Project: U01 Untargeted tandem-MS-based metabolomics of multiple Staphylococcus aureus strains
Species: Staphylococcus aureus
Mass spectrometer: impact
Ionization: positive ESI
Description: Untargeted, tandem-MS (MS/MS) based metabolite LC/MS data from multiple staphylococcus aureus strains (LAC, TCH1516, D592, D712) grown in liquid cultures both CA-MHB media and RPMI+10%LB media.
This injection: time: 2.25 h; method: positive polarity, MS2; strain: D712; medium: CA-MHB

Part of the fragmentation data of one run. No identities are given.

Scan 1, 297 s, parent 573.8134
m/z intensidade
120.0793 0.27
171.1483 1.00
195.1128 0.19
199.1075 0.69
199.1437 0.37
217.1333 0.43
227.1026 0.79
229.1184 0.35
245.1281 0.53
326.1724 0.18
342.1817 0.72
344.1816 0.85
358.2122 0.23
426.2188 0.31
427.2719 0.32
455.2661 0.85
456.2688 0.26
472.2917 0.51
474.7447 0.80
475.2454 0.40
486.2716 0.21
555.3290 0.25

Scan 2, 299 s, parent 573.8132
m/z intensidade
120.0793 0.31
171.1486 1.00
195.1127 0.21
199.1076 0.69
199.1436 0.41
217.1337 0.52
227.1028 0.88
229.1171 0.34
245.1276 0.63
342.1818 0.74
343.1839 0.21
344.1819 0.89
358.2122 0.25
426.2183 0.30
427.2697 0.34
455.2653 0.87
456.2676 0.31
472.2925 0.49
474.7451 0.80
475.2465 0.42
486.2705 0.22
555.3292 0.27

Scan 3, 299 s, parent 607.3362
m/z intensidade
133.0593 0.05
136.0738 0.17
155.0810 0.20
183.1488 0.17
185.1646 0.17
211.1433 0.06
213.0862 0.15
213.1590 0.13
217.1338 0.11
229.1549 0.05
230.1141 1.00
231.1172 0.11
233.1297 0.05
245.1270 0.10
252.1339 0.13
261.1229 0.07
337.2229 0.27
338.2283 0.07
342.1802 0.04
365.2181 0.17
581.3395 0.05
594.3218 0.07

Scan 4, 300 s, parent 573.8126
m/z intensidade
120.0796 0.38
171.1484 1.00
195.1112 0.28
199.1066 0.68
199.1439 0.37
217.1331 0.55
227.1032 0.73
229.1174 0.31
245.1281 0.65
342.1816 0.68
343.1829 0.18
344.1815 0.87
358.2107 0.26
426.2198 0.35
427.2700 0.34
455.2668 0.72
456.2677 0.31
472.2906 0.41
474.7453 0.96
475.2475 0.51
486.2706 0.24
555.3298 0.32

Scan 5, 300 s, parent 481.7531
m/z intensidade
103.0509 0.05
120.0795 1.00
121.0829 0.08
143.1180 0.07
169.0948 0.11
171.1127 0.08
199.1080 0.37
217.1323 0.49
219.1473 0.05
223.1064 0.29
226.1214 0.05
227.1017 0.66
228.1095 0.13
245.1281 0.34
268.1649 0.07
298.1794 0.10
326.1711 0.32
327.1763 0.05
374.1757 0.09
471.2254 0.16
472.2278 0.05
473.2340 0.08

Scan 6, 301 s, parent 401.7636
m/z intensidade
110.0701 0.43
116.0705 0.06
166.0616 0.42
178.1315 0.21
183.1483 0.18
211.1455 0.09
221.1034 0.11
223.1556 0.34
224.1573 0.08
229.1532 0.37
233.1407 0.12
234.1224 0.27
249.0978 0.16
251.1499 1.00
252.1524 0.16
261.1317 0.15
279.1442 0.18
362.1834 0.07
364.2362 0.31
365.2347 0.08
376.1939 0.23
377.2003 0.07

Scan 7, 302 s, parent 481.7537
m/z intensidade
86.0969 0.07
103.0535 0.09
110.0720 0.19
120.0788 1.00
121.0808 0.21
143.1163 0.09
155.0902 0.10
171.1118 0.07
199.1053 0.33
211.1434 0.10
212.1046 0.07
217.1352 0.30
223.1071 0.20
223.1565 0.07
227.1008 0.41
229.1566 0.10
245.1279 0.35
266.1283 0.10
296.1574 0.11
316.1617 0.08
326.1755 0.14
471.2152 0.10

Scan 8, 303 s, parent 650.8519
m/z intensidade
136.0744 0.11
155.0809 0.11
173.1281 0.23
183.1481 0.19
201.1223 0.31
211.1449 0.06
213.0873 0.10
217.1329 0.11
229.1538 0.14
230.1137 1.00
231.1132 0.10
244.1274 0.13
245.1267 0.15
252.1351 0.09
300.1921 0.12
337.2232 0.39
338.2269 0.05
365.2174 0.19
366.2201 0.05
399.2005 0.07
594.3272 0.08
609.3320 0.09

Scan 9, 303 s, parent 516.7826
m/z intensidade
110.0698 0.93
116.0685 1.00
120.0785 0.23
143.1154 0.17
153.0624 0.15
171.0775 0.91
183.1484 0.56
211.1432 0.33
219.0779 0.87
223.1562 0.30
227.1015 0.19
233.1389 0.26
247.0726 0.22
251.1496 0.42
261.1358 0.17
279.1447 0.54
326.1733 0.15
348.2039 0.90
349.2057 0.22
392.2312 0.56
461.2878 0.57
489.2813 0.16

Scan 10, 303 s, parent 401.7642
m/z intensidade
110.0694 0.34
116.0692 0.10
166.0596 0.37
178.1317 0.15
183.1455 0.14
207.1570 0.05
211.1470 0.07
221.1022 0.19
223.1546 0.35
229.1545 0.58
233.1396 0.18
234.1242 0.27
249.0971 0.25
251.1498 1.00
252.1536 0.05
261.1340 0.15
279.1490 0.15
346.2237 0.05
362.1823 0.12
364.2326 0.43
365.2336 0.09
376.1976 0.14

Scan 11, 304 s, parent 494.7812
m/z intensidade
110.0686 0.26
120.0797 0.29
127.0861 0.28
136.0747 0.92
155.0805 0.55
167.0859 0.18
171.1486 0.22
183.1463 0.16
199.1459 0.20
211.1459 0.18
217.1333 0.61
218.1346 0.16
229.1521 1.00
233.1257 0.17
245.1288 0.67
251.1500 0.26
261.1221 0.19
268.1660 0.18
286.1768 0.30
337.2252 0.29
383.2267 0.34
399.2022 0.23

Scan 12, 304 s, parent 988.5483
m/z intensidade
199.1453 0.07
217.1329 0.10
229.1536 0.24
245.1274 0.16
286.1759 0.07
337.2222 0.11
362.2049 0.07
365.2195 0.25
366.2217 0.09
383.2286 1.00
384.2332 0.16
399.1995 0.08
480.2825 0.30
481.2878 0.07
606.3260 0.08
609.3380 0.07
627.3504 0.44
628.3522 0.25
724.4001 0.08
790.4131 0.16
986.5232 0.26
988.5486 0.34
